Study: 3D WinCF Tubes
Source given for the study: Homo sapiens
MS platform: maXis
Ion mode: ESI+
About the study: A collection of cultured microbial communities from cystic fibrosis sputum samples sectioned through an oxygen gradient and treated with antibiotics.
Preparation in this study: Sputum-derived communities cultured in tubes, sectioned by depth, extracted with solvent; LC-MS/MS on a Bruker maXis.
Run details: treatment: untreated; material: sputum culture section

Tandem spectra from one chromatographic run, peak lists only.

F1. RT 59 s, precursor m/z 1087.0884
strong (>30%): 922.008
medium (5-30%): 120.079 166.088 167.098 923.014 924.009
weak (<5%): 204.037 924.074

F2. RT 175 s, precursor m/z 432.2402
strong (>30%): 127.085 155.081 302.173
medium (5-30%): 86.095 126.133 140.084 187.107 250.154 268.125 306.102 318.175 329.208 367.120 425.214

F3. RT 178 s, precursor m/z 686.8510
strong (>30%): 286.139
medium (5-30%): 189.086 226.118 286.190 287.140 343.161 515.790 523.775 541.728 544.285 578.819 584.271 585.262 686.849

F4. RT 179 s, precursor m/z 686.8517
strong (>30%): 286.138 584.264 592.807 649.327 686.851
medium (5-30%): 155.082 189.086 287.144 343.161 497.247 527.253 536.292 585.288 593.313

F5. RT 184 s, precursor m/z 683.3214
strong (>30%): 189.088
medium (5-30%): 86.095 125.026 144.064 155.079 244.133 245.114 350.117 512.261 533.244 533.781 536.895 635.710 666.250

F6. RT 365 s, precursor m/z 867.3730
strong (>30%): 453.167 454.173
medium (5-30%): 170.951 300.987 437.193 453.234 455.172 456.165
weak (<5%): 221.985 233.024 375.736 447.242 511.223 679.772

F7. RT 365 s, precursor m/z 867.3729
strong (>30%): 453.167 454.171
medium (5-30%): 437.193 455.166 456.163
weak (<5%): 193.904 223.139 344.011 454.096 455.800 522.876 606.528 633.232 691.599

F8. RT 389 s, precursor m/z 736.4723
strong (>30%): 437.192 438.198
medium (5-30%): 180.108 206.055 255.019 265.178 292.971 293.213 300.170 315.278 322.270 477.119 506.989 548.198

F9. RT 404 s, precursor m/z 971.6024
strong (>30%): 518.321
medium (5-30%): 100.130 104.107 176.878 315.119 335.762 459.249 496.340 497.349 518.408 519.324 519.378 520.329 534.298

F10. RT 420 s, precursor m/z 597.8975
strong (>30%): 341.305
medium (5-30%): 109.096 133.083 139.149 144.076 167.044 177.111 184.072 221.140 265.158 298.162 327.220 342.324 528.244

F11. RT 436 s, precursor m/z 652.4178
strong (>30%): 184.075
medium (5-30%): 194.818 195.004 279.174 323.270 355.281 396.139 399.235 417.243 464.267 468.229 469.357 469.395 511.358

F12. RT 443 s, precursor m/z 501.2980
strong (>30%): 461.264
medium (5-30%): 120.966 164.007 176.989 177.132 184.071 195.006 258.939 293.141 341.308 381.309 443.252 462.267 499.378

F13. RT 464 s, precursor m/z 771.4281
strong (>30%): 184.073 511.396
medium (5-30%): 90.976 137.135 146.097 180.102 243.058 267.265 341.300 428.261 512.402 531.451 627.517 628.529

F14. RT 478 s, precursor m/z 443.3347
strong (>30%): 443.333
medium (5-30%): 111.053 128.953 173.134 182.052 184.069 190.040 192.098 200.880 213.962 230.159 241.215 251.161 278.158

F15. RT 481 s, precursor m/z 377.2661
strong (>30%): 182.083 377.267
medium (5-30%): 176.068 183.092 195.112 196.091 232.985 234.188 238.088 251.054 263.172 333.148 343.241 358.314

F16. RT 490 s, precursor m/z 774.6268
strong (>30%): 184.074
medium (5-30%): 97.098 138.061 159.174 175.032 185.073 283.017 293.318 580.332 584.924 590.442 603.531 614.233 631.561

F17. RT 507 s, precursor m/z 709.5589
strong (>30%): 353.265 379.281 380.283
medium (5-30%): 125.003 176.067 184.073 329.259 353.312 354.269 378.334 379.334 481.549 615.821 634.378

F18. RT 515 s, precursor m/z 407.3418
strong (>30%): 407.343
medium (5-30%): 182.085 183.091 184.075 195.092 264.264
weak (<5%): 86.099 185.077 210.112 262.250 279.180 287.168 298.983 405.359

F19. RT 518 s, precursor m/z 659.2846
strong (>30%): 659.288
medium (5-30%): 133.087 195.868 301.142 308.293 333.199 368.172 379.281 383.388 445.264 471.763 583.244 583.302 639.319

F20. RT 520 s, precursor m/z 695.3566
strong (>30%): 184.072 581.240 582.248 637.304 659.285
medium (5-30%): 121.101 226.953 337.015 525.185 526.195 551.426 583.262 638.308 677.294

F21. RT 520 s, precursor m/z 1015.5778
strong (>30%): 379.283 659.288 660.286
medium (5-30%): 197.039 368.153 376.320 376.368 377.314 378.334 637.314 657.353 661.288 662.309 726.606

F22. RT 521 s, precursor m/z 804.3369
strong (>30%): 184.073
medium (5-30%): 125.001 168.040 185.076 659.283 660.292
weak (<5%): 166.099 167.043 204.093 581.239 660.599 661.282 800.621 802.793

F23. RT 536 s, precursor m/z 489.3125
strong (>30%): 489.314
medium (5-30%): 201.050 445.273
weak (<5%): 95.083 104.052 123.842 174.063 184.070 193.063 199.092 216.113 227.226 310.304 319.216

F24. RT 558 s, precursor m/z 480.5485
strong (>30%): 480.546
medium (5-30%): 84.082 111.052 158.899 163.990 192.067 226.258 275.176 296.232 326.325 342.751 349.326 352.229 378.221

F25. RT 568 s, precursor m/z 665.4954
strong (>30%): 665.498
medium (5-30%): 83.084 122.061 184.074 264.276 282.288 353.223 391.220 409.253 469.383 537.002 551.302 663.432 663.477

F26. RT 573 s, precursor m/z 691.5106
strong (>30%): 691.510
medium (5-30%): 86.104 113.096 149.141 153.939 184.073 184.893 239.130 288.831 304.054 353.226 361.274 409.257 455.231

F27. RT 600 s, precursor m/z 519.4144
strong (>30%): 108.079 147.014 148.016 148.118 162.051 166.087 363.150 364.277 400.399 407.366 417.311 477.366 516.368 519.416

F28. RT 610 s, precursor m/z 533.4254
strong (>30%): 533.426
medium (5-30%): 131.000 152.004 232.918 270.307 277.168 282.281 284.295 284.324 335.372 491.385 492.393 511.655 516.505

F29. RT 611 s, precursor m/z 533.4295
strong (>30%): 284.292 491.383 533.430
medium (5-30%): 104.006 109.098 193.124 196.144 257.272 378.301 401.303 425.682 492.382 531.351 531.385

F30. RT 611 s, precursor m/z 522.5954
strong (>30%): 522.595
medium (5-30%): 98.980 125.086 193.088 242.291 244.051 402.155 408.414 430.263 461.065 478.544 506.522 519.201 520.560

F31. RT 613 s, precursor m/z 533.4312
strong (>30%): 155.963 158.081 184.889 192.964 198.868 229.147 239.256 277.158 284.297 284.342 351.760 378.299 531.354 533.425

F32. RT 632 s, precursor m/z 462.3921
strong (>30%): 420.344 462.395
medium (5-30%): 95.087 109.098 151.008 153.134 242.294 255.124 319.166 420.410 421.348 422.343 460.203 460.408

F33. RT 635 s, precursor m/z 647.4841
strong (>30%): 335.215 645.464 647.483
medium (5-30%): 125.097 129.102 135.085 148.009 216.941 247.207 273.842 313.273 335.081 392.231 587.542

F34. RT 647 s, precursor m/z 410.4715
strong (>30%): 410.472
medium (5-30%): 80.947 99.120 107.972 109.038 115.923 125.004 132.078 172.165 198.092 213.009 243.155 390.360 393.338

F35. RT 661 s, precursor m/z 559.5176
strong (>30%): 559.517
medium (5-30%): 90.971 110.060 125.855 138.052 146.911 184.984 251.045 259.250 284.262 397.331 416.428 449.858 557.427

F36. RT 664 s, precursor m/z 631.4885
strong (>30%): 631.486
medium (5-30%): 117.053 117.090 178.898 184.118 190.020 234.032 339.289 373.247 376.252 560.516 576.331 628.526 629.485

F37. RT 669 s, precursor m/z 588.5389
strong (>30%): 588.542
medium (5-30%): 50.991 147.118 177.071 216.926 254.213 280.274 332.970 388.351 389.449 471.215 549.418 571.464 585.554

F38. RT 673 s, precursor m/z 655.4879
strong (>30%): 655.488
medium (5-30%): 105.071 123.118 146.981 169.028 190.129 282.328 285.000 334.303 339.289 377.263 518.304 588.533 589.532

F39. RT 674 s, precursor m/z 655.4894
strong (>30%): 655.490
medium (5-30%): 89.058 113.107 162.997 180.148 184.070 190.896 281.300 339.291 358.966 395.178 460.775 588.534 589.537

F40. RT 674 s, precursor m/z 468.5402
strong (>30%): 466.536
medium (5-30%): 468.543
weak (<5%): 87.040 134.082 174.147 214.255 233.027 240.082 242.294 243.291 252.083 253.088 270.315 352.209

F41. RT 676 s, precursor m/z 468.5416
strong (>30%): 466.535
medium (5-30%): 242.285 252.083 468.541
weak (<5%): 121.099 135.069 142.120 212.238 215.264 243.279 253.086 288.180 353.213 465.340

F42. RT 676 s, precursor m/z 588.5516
strong (>30%): 588.549
medium (5-30%): 90.975 152.033 163.003 176.071 216.923 218.925 226.947 273.235 320.275 349.903 397.296 520.375 574.550

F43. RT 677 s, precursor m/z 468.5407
strong (>30%): 466.534
medium (5-30%): 242.283 353.205 468.543
weak (<5%): 86.096 90.977 204.060 214.251 244.294 252.083 254.109 270.313 420.902 445.337

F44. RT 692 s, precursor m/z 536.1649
strong (>30%): 147.061 149.040 281.050 281.298 282.279 299.063 299.306 300.307 326.976 359.032 371.115 415.037 504.114 518.488

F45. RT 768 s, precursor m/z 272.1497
strong (>30%): 148.088 230.140
medium (5-30%): 90.029 121.073 138.110 149.105 149.131 168.922 172.069 173.071 185.109 214.116 231.127 231.148

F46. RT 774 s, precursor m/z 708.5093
strong (>30%): 495.268 551.329 607.390 663.450
medium (5-30%): 98.076 158.961 178.981 184.073 185.074 412.343 552.331 606.693 608.393 664.456

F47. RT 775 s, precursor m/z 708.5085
strong (>30%): 495.266 496.268 551.327 552.332 607.386 608.395 663.454 664.454
medium (5-30%): 166.095 184.073 185.072 439.201 608.781 665.466

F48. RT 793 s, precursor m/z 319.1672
strong (>30%): 213.115 319.168
medium (5-30%): 173.092 179.862 184.885 199.095 212.106 214.119 236.109 237.113 238.110 275.143 278.137 279.135
